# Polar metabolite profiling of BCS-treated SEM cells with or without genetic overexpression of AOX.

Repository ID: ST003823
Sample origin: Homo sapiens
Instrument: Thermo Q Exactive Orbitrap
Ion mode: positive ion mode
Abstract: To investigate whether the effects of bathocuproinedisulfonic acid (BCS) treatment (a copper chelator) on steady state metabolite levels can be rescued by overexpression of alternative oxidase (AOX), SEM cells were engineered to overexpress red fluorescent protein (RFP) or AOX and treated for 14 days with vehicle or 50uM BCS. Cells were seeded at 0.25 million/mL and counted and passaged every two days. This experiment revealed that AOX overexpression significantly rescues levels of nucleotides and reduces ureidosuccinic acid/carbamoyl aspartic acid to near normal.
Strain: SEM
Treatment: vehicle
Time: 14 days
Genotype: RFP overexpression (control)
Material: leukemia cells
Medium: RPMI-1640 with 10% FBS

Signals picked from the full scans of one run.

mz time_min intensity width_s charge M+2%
238.199 0.61 8.4e4 60 - -
237.195 0.68 4.8e5 57 - -
211.180 1.01 4.5e4 75 - -
199.216 1.06 5.2e4 40 - -
182.190 1.09 2.7e5 48 1 -
885.538 1.71 6.5e5 7 1 -
884.534 1.71 5.7e5 8 - -
339.287 1.71 3.9e5 9 - -
387.287 1.71 2.3e5 6 - -
909.538 1.71 1.8e5 6 - -
241.059 1.71 1.4e5 6 - -
862.548 1.71 1.3e5 5 - -
341.303 1.71 1.2e5 6 - -
603.532 1.74 5.7e5 9 1 -
87.839 1.74 3.2e5 7 - -
930.600 1.74 2.6e5 6 - -
100.509 1.74 2.6e5 6 - -
280.262 1.74 2.5e5 9 - -
655.561 1.74 2.2e5 6 - -
865.568 1.74 1.9e5 7 1 -
599.502 1.74 1.8e5 7 - -
653.546 1.74 1.8e5 7 - -
869.363 1.76 6.4e5 4 1 -
520.507 1.76 6.3e5 7 1 -
748.516 1.76 6.2e5 10 1 -
918.365 1.76 5.3e5 6 - -
87.509 1.76 5.1e5 13 - -
882.593 1.76 5.0e5 15 1 -
658.287 1.76 4.7e5 9 - -
691.305 1.76 4.5e5 7 - -
880.579 1.76 4.2e5 10 1 -
676.293 1.76 3.8e5 6 - -
648.623 1.76 3.0e5 19 - -
721.500 1.76 2.6e5 6 - -
774.534 1.76 2.3e5 9 1 -
933.619 1.76 1.7e5 6 - -
87.950 1.76 1.6e5 6 - -
313.272 1.76 1.1e5 6 - -
90.177 1.79 5.9e5 10 - -
84.284 1.79 5.9e5 9 - -
742.531 1.79 5.5e5 12 1 -
684.194 1.79 5.5e5 9 1 47
85.393 1.79 4.4e5 12 - -
637.299 1.79 3.6e5 4 - -
738.537 1.79 3.1e5 13 - -
429.286 1.79 2.7e5 6 - -
83.616 1.79 2.6e5 9 - -
85.505 1.79 2.4e5 7 - -
350.303 1.79 2.0e5 12 - -
85.170 1.79 1.6e5 6 - -
83.728 1.79 1.5e5 6 - -
702.535 1.81 6.3e5 7 - -
87.397 1.81 5.9e5 13 - -
87.175 1.81 5.3e5 7 - -
824.608 1.81 5.1e5 10 1 -
716.516 1.81 4.8e5 13 1 -
87.062 1.81 4.3e5 7 - -
864.637 1.81 4.1e5 9 1 -
92.732 1.81 3.4e5 9 - -
884.604 1.81 2.9e5 6 - -
88.288 1.81 2.6e5 12 - -
82.950 1.81 2.4e5 9 - -
82.727 1.81 2.2e5 9 - -
758.211 1.81 2.2e5 9 - -
92.619 1.81 2.1e5 6 - -
93.067 1.81 1.9e5 7 - -
150.026 1.81 1.9e5 10 - -
312.324 1.84 6.8e5 9 - -
392.252 1.84 6.6e5 9 - -
89.953 1.84 6.1e5 9 - -
406.997 1.84 5.9e5 10 - -
754.527 1.84 5.9e5 12 1 -
818.598 1.84 5.8e5 12 - -
764.549 1.84 4.4e5 4 - -
742.567 1.84 4.4e5 12 - -
82.951 1.84 4.3e5 10 - -
820.577 1.84 4.0e5 12 - -
457.301 1.84 3.5e5 13 - -
449.146 1.84 3.4e5 7 - -
89.617 1.84 3.4e5 7 - -
412.387 1.84 3.3e5 9 - -
462.965 1.84 3.1e5 10 - -
92.508 1.84 3.1e5 6 - -
90.289 1.84 2.8e5 15 - -
378.966 1.84 2.7e5 10 - -
371.313 1.84 2.3e5 7 - -
85.397 1.84 2.2e5 7 - -
92.507 1.84 2.1e5 7 - -
90.401 1.84 1.6e5 9 - -
690.534 1.86 5.8e5 12 - -
678.498 1.86 4.5e5 12 - -
824.644 1.86 4.4e5 15 - -
468.386 1.86 4.1e5 9 - -
512.413 1.86 4.0e5 7 - -
505.410 1.86 3.9e5 10 - -
449.346 1.86 3.7e5 12 - -
842.650 1.86 3.6e5 16 - -
370.329 1.86 3.4e5 15 - -
84.731 1.86 3.4e5 10 - -
299.160 1.86 3.4e5 7 - -
